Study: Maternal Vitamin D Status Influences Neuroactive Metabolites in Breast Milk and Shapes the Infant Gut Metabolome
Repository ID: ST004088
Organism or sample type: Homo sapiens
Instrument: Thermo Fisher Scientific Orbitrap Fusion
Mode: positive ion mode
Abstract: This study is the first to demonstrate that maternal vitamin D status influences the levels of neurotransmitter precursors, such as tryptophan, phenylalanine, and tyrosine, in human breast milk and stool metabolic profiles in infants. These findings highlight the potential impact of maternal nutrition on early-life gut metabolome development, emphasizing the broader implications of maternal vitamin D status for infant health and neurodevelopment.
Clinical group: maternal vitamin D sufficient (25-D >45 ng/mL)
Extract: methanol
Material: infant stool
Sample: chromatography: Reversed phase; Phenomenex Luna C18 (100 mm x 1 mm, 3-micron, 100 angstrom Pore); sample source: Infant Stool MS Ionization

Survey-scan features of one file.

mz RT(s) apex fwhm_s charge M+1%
129.070 1084 2.1e4 14 - -
333.263 1085 4.9e4 9 1 23
546.415 1085 1.7e4 8 1 46
539.111 1086 1.8e4 9 1 35
126.972 1088 2.1e4 532 - -
413.374 1088 2.4e4 8 - -
204.967 1090 3.5e4 361 - -
236.939 1091 2.9e4 93 - -
415.320 1092 5.1e4 11 1 28
397.310 1092 2.1e4 13 - -
461.304 1093 2.0e4 10 - -
609.362 1093 2.0e4 9 - -
211.133 1094 1.6e4 119 - -
186.185 1094 2.1e4 12 - -
401.305 1095 3.7e4 10 - -
202.180 1096 5.1e4 478 1 15
371.332 1096 5.2e4 10 - -
623.408 1096 5.1e4 9 1 41
358.368 1096 1.5e4 7 - -
582.246 1097 2.2e4 8 - -
389.345 1097 1.5e4 27 - -
190.134 1098 1.0e5 11 1 14
227.983 1098 3.0e4 388 - -
599.249 1098 1.7e4 10 - -
129.055 1099 8.6e4 8 - -
369.384 1099 1.6e4 10 - -
593.367 1099 1.6e4 14 - -
374.363 1102 2.0e4 9 - -
374.236 1103 4.9e4 15 1 23
441.380 1103 2.4e4 9 - -
414.358 1104 5.9e4 19 1 31
269.128 1104 2.7e4 7 - -
475.290 1104 2.2e4 8 - -
279.232 1105 5.8e4 12 1 21
297.242 1106 6.9e4 13 - -
145.101 1106 1.7e4 13 - -
431.293 1107 2.9e4 8 1 28
172.170 1107 2.3e4 17 - -
129.055 1108 8.9e4 10 - -
226.123 1108 3.7e4 9 - -
